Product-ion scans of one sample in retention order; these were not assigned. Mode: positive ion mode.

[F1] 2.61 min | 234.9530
mz,intensity
122.974,48
126.128,62
156.980,44
164.930,43
166.968,35
168.923,36
168.978,87
176.915,38
178.931,40
180.920,82
198.928,42
200.927,35
213.931,44
234.955,100

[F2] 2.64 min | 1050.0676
mz,intensity
127.087,26
129.055,100
131.050,20
500.440,21
635.558,11
773.672,11
830.842,20
839.078,20
893.206,20
922.034,10
928.348,8
943.989,16
944.041,19
945.001,19

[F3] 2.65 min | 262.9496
mz,intensity
133.019,36
136.973,31
148.904,31
176.905,40
182.936,47
198.935,33
218.959,27
223.878,38
225.941,28
233.129,41
233.911,33
234.942,35
244.932,100
252.958,26

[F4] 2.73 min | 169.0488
mz,intensity
106.041,31
111.969,8
116.931,100
128.017,31
133.983,47
134.940,74
135.939,31
136.036,31
140.950,49
152.953,45
153.020,29

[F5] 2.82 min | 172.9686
mz,intensity
60.897,51
90.982,72
106.972,81
106.991,55
116.975,100
128.010,55
130.016,48
133.980,87
134.945,51
138.956,84
150.014,61
152.956,82
154.948,54
156.960,49

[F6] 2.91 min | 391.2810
mz,intensity
98.059,24
144.067,32
149.023,100
151.113,24
166.090,23
227.865,34
239.940,26
243.877,33
249.105,34
292.847,25
302.887,28
326.863,28
347.180,24
347.896,24

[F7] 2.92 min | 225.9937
mz,intensity
116.941,35
118.968,32
120.954,24
122.983,29
126.967,25
134.943,29
138.965,100
143.035,26
155.981,31
156.972,28
159.043,37
167.983,26
168.926,31
184.974,23

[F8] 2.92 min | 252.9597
mz,intensity
99.950,25
112.923,22
116.932,33
124.964,37
125.051,37
131.869,22
158.933,24
169.017,29
181.920,28
198.930,60
216.938,44
218.059,28
234.952,100
235.942,30

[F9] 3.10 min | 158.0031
mz,intensity
101.952,40
106.996,34
115.970,47
124.975,46
133.983,100
134.943,46
134.973,47
142.985,74
155.981,41

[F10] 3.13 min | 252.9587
mz,intensity
126.045,45
136.929,40
137.039,40
143.929,53
158.915,41
165.042,43
176.939,43
181.914,43
191.946,55
216.941,87
234.948,100
235.958,65
236.941,57
250.880,58

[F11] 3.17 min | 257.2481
mz,intensity
110.103,61
112.989,45
113.003,37
136.919,37
152.946,65
185.928,48
198.918,35
214.925,46
216.935,100
217.938,38
234.956,55
245.964,35
252.958,40
254.963,43

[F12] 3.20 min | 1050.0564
mz,intensity
129.052,100
130.059,45
130.088,39
176.033,32
380.235,23
891.564,25
898.680,29
922.022,21
927.973,38
944.036,35
1005.968,30
1006.170,18
1006.972,23
1025.996,25

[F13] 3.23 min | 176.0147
mz,intensity
105.998,53
116.979,43
120.952,58
122.948,49
124.993,59
133.978,54
136.983,58
138.951,100
140.961,42
150.959,43
156.965,87
157.963,44
158.979,48
173.004,42

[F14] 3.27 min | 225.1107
mz,intensity
96.939,27
101.953,45
114.954,37
117.976,40
120.941,34
126.963,27
138.965,100
140.978,33
142.961,29
144.177,5
148.950,24
156.977,59
181.949,38

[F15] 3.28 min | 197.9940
mz,intensity
74.912,36
103.980,33
114.952,44
122.945,35
133.097,36
138.953,64
149.084,47
150.949,36
156.962,88
156.982,47
158.972,88
168.973,36
174.977,100
184.192,36

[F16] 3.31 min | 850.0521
mz,intensity
590.825,34
615.784,43
645.704,36
676.053,53
690.035,39
696.722,35
699.078,34
717.708,42
736.658,24
798.937,32
807.994,100
808.993,33
812.603,33
813.091,27

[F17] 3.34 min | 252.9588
mz,intensity
69.973,41
95.084,40
113.094,46
120.989,45
132.999,48
138.965,46
162.924,41
165.903,36
198.932,76
200.928,44
216.939,41
218.897,34
234.952,100
252.960,45

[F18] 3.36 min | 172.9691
mz,intensity
98.966,50
99.009,41
106.988,38
116.933,34
120.954,37
134.948,45
135.942,34
138.952,100
145.075,37
146.980,38
147.115,35
150.016,37
156.960,62
170.968,35

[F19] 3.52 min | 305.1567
mz,intensity
107.044,19
177.093,18
180.948,24
208.054,22
222.991,18
225.937,17
230.946,19
241.913,23
251.943,19
260.898,25
262.908,20
280.930,17
281.915,17
305.155,100

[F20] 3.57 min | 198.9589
mz,intensity
111.047,45
116.934,38
116.981,53
121.066,42
128.022,78
134.943,45
138.962,62
140.962,43
152.951,62
156.975,63
158.969,39
171.977,44
174.977,100
191.024,41

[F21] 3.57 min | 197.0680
mz,intensity
82.030,44
102.951,44
105.072,42
106.995,45
120.953,83
122.948,51
122.968,54
138.951,40
140.141,53
156.962,100
156.979,51
158.973,43
174.975,46
176.971,41

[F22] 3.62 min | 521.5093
mz,intensity
233.120,47
369.974,50
393.821,45
395.466,52
412.903,54
424.465,55
442.492,100
451.468,48
451.985,48
461.222,64
489.970,43
492.012,53
499.078,45
507.988,54

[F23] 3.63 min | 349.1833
mz,intensity
103.912,14
136.078,17
171.061,11
196.068,17
204.162,14
214.071,11
222.884,24
250.867,18
267.849,18
269.918,10
298.892,16
306.904,17
314.019,21
349.181,100

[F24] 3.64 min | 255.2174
mz,intensity
99.950,37
106.976,34
139.969,30
155.921,45
156.947,27
187.922,44
190.988,42
198.930,35
205.998,33
215.100,31
216.942,35
217.932,40
234.948,100
236.955,29

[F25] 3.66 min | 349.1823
mz,intensity
116.068,19
143.077,27
180.045,33
201.091,34
220.880,24
221.935,30
236.946,19
239.062,34
264.884,31
279.907,38
282.166,40
299.895,24
306.904,28
349.187,100

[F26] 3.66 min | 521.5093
mz,intensity
122.033,53
311.152,89
362.975,48
404.482,66
417.775,51
424.469,52
435.023,72
441.849,54
442.478,100
451.505,70
465.187,57
498.489,68
507.522,54
508.007,63

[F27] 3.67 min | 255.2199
mz,intensity
135.114,33
151.108,35
158.098,19
166.958,19
167.146,28
176.939,26
198.929,27
211.097,27
218.932,21
234.951,100
235.942,27
236.943,19
252.898,19
252.955,23

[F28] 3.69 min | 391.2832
mz,intensity
149.024,100
149.081,26
156.078,38
166.090,30
169.083,29
240.035,32
309.157,35
314.086,27
314.301,28
320.881,46
330.898,27
331.217,27
354.872,37
357.144,27

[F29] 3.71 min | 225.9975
mz,intensity
98.963,40
109.100,37
116.972,100
118.970,45
122.981,48
126.968,39
138.962,39
138.991,46
169.019,38
172.899,55
174.981,36
183.954,46
184.969,39
209.014,34

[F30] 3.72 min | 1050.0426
mz,intensity
128.073,15
129.054,100
129.123,6
130.907,9
163.036,11
832.925,4
865.320,25
901.551,11
907.591,11
924.639,23
944.021,9
957.455,8
960.315,3
961.752,6

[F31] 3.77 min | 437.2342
mz,intensity
133.065,9
171.080,8
205.088,9
231.149,9
233.984,8
298.820,10
317.142,9
320.967,8
350.872,9
355.105,8
362.289,9
378.870,11
421.195,9
437.234,100

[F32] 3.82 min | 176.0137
mz,intensity
46.931,52
94.902,50
96.984,58
99.063,43
101.952,60
115.035,60
116.936,47
118.884,44
122.952,49
134.998,43
138.959,64
140.964,58
152.958,56
156.966,100

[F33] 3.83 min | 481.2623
mz,intensity
199.073,9
213.126,8
249.142,8
261.980,11
270.108,9
283.150,9
356.415,9
358.209,10
370.070,11
380.861,10
407.329,10
439.088,8
464.211,8
481.265,100

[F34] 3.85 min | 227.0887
mz,intensity
97.994,39
99.029,39
116.927,44
120.951,57
130.954,45
138.965,100
146.895,50
148.961,48
159.991,45
174.983,74
184.970,42
185.106,42
187.026,46
189.938,45

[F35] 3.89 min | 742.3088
mz,intensity
301.148,40
317.156,34
421.158,34
482.251,47
527.726,39
561.937,40
566.163,45
585.230,36
588.123,44
599.354,41
621.291,100
622.297,59
638.677,37
742.313,33

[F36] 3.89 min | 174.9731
mz,intensity
115.052,28
115.970,36
118.920,37
124.899,30
134.942,40
134.980,35
138.951,100
140.950,28
142.015,41
152.958,28
152.990,46
156.961,64
157.971,29
174.971,51

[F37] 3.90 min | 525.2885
mz,intensity
136.078,17
213.161,14
232.837,15
246.098,15
267.954,13
330.131,14
352.869,13
375.423,14
392.831,16
400.895,15
420.358,15
426.205,18
523.254,13
525.283,100

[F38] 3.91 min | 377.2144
mz,intensity
154.941,34
217.099,26
274.344,25
275.100,25
276.329,31
280.877,31
295.198,25
321.206,25
322.030,25
322.112,27
337.860,29
356.900,33
356.956,31
377.217,100

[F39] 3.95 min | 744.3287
mz,intensity
168.055,28
256.159,28
408.354,43
420.170,29
482.217,40
483.831,47
496.144,30
592.732,37
621.299,100
622.307,28
623.318,38
637.843,30
653.688,32
744.333,28

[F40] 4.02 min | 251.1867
mz,intensity
109.992,43
119.088,48
120.978,48
130.025,52
138.963,41
172.912,56
199.930,41
204.974,46
211.062,43
214.919,48
216.938,52
217.932,47
218.947,62
234.946,100

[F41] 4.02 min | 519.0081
mz,intensity
170.087,54
386.979,52
396.001,47
411.857,54
421.853,47
424.469,100
433.468,46
442.481,57
444.480,57
451.501,70
452.366,62
469.845,63
475.826,48
480.483,95

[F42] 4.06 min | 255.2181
mz,intensity
72.888,52
114.107,61
124.009,51
125.151,51
154.124,54
158.928,51
186.922,48
196.168,100
198.931,79
210.946,48
216.950,79
234.946,83
242.917,54
244.844,56

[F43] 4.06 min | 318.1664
mz,intensity
65.034,58
92.063,71
128.040,47
145.012,53
153.900,56
178.117,71
188.149,50
203.109,48
205.130,72
215.068,64
221.093,49
300.129,63
301.133,51
316.191,100

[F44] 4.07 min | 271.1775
mz,intensity
117.087,46
126.097,43
144.933,45
171.106,73
184.110,70
185.119,100
186.125,56
187.006,49
196.118,58
197.945,45
198.130,62
214.121,51
254.156,44
271.180,74

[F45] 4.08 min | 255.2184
mz,intensity
98.067,48
114.100,53
152.134,51
161.960,69
170.170,55
171.106,52
196.175,88
198.183,60
208.925,48
211.977,51
216.944,100
217.944,58
230.982,45
234.950,75

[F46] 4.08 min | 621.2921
mz,intensity
220.150,100
220.930,96
256.101,94
261.120,67
267.146,73
303.130,76
305.148,86
306.137,86
426.187,88
426.217,75
429.177,76
430.881,71
508.132,76
518.149,69

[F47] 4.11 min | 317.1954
mz,intensity
107.085,40
117.053,43
134.938,45
154.931,42
184.117,63
185.121,43
185.911,59
187.099,40
205.129,67
240.887,42
271.917,47
276.902,55
295.913,42
317.196,100

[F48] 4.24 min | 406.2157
mz,intensity
121.064,10
144.074,10
177.112,10
187.110,11
250.908,9
255.007,11
307.829,11
327.904,9
359.378,10
360.054,9
383.195,10
387.234,11
403.198,11
406.219,100

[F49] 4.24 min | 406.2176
mz,intensity
134.045,13
143.123,15
144.077,12
224.099,12
282.906,13
298.886,17
315.033,13
317.915,14
339.692,15
341.246,11
352.970,18
359.240,12
404.212,13
406.218,100

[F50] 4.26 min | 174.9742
mz,intensity
103.052,35
116.945,7
120.961,34
131.084,29
132.048,51
133.935,26
138.949,90
138.970,26
144.079,30
156.968,100
158.898,26
158.955,23
170.965,20

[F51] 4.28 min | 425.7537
mz,intensity
129.119,51
133.087,49
144.082,100
177.175,56
228.136,51
242.859,51
306.357,59
340.147,55
344.123,51
353.161,48
358.858,49
369.868,53
372.398,71
405.183,61

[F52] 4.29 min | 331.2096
mz,intensity
122.095,25
136.981,21
164.047,21
174.100,18
222.911,16
225.047,17
227.196,15
240.918,20
242.921,18
287.190,17
294.904,18
308.888,17
329.200,18
331.210,100

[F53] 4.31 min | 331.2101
mz,intensity
160.061,13
170.929,12
182.040,16
190.936,15
193.098,13
227.070,18
228.984,18
244.973,14
255.096,15
273.166,14
290.895,18
308.325,18
329.191,31
331.210,100

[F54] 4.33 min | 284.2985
mz,intensity
105.078,63
146.989,60
166.010,52
184.112,54
185.118,100
186.127,51
193.062,48
198.128,52
212.148,47
225.152,68
227.163,63
252.029,58
257.046,48
260.924,64

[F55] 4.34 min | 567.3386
mz,intensity
128.026,27
196.169,24
212.148,21
266.035,20
283.150,31
383.861,21
384.119,34
424.929,21
438.050,25
472.762,26
476.830,29
492.790,22
537.842,25
567.337,100

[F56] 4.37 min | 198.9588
mz,intensity
116.930,37
120.950,62
122.949,31
137.032,30
137.937,55
138.967,38
140.957,32
156.964,100
157.986,37
158.970,92
174.973,56
175.971,39
190.936,35
196.917,38

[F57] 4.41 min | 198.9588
mz,intensity
120.961,28
121.096,24
124.955,21
134.938,23
138.966,54
139.959,24
140.965,25
150.900,28
156.952,33
156.987,27
171.101,23
174.974,100
176.980,26
180.893,23

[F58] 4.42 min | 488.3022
mz,intensity
184.958,29
237.099,30
290.878,39
295.143,29
301.158,29
310.871,38
330.938,35
349.159,36
352.798,32
398.838,33
404.895,31
413.250,34
482.212,32
488.305,100

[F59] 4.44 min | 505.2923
mz,intensity
124.078,77
133.088,89
166.091,100
211.088,86
266.028,91
279.235,84
292.040,98
339.131,88
354.261,82
405.215,82
411.348,89
425.248,80
425.392,80
427.867,79

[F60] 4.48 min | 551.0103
mz,intensity
133.089,93
166.095,90
188.108,85
353.128,85
381.370,87
414.669,98
451.867,87
454.015,97
464.400,85
471.672,83
497.475,100
510.005,98
510.990,87
527.981,87

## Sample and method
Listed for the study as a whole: Acropora, Porites
Acquired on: maXis
This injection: setting: Malden island; method: maXis qTOF positive mode; transect sample: E; extract: 70% methanol; material: coral or algae tissue disc
Dataset: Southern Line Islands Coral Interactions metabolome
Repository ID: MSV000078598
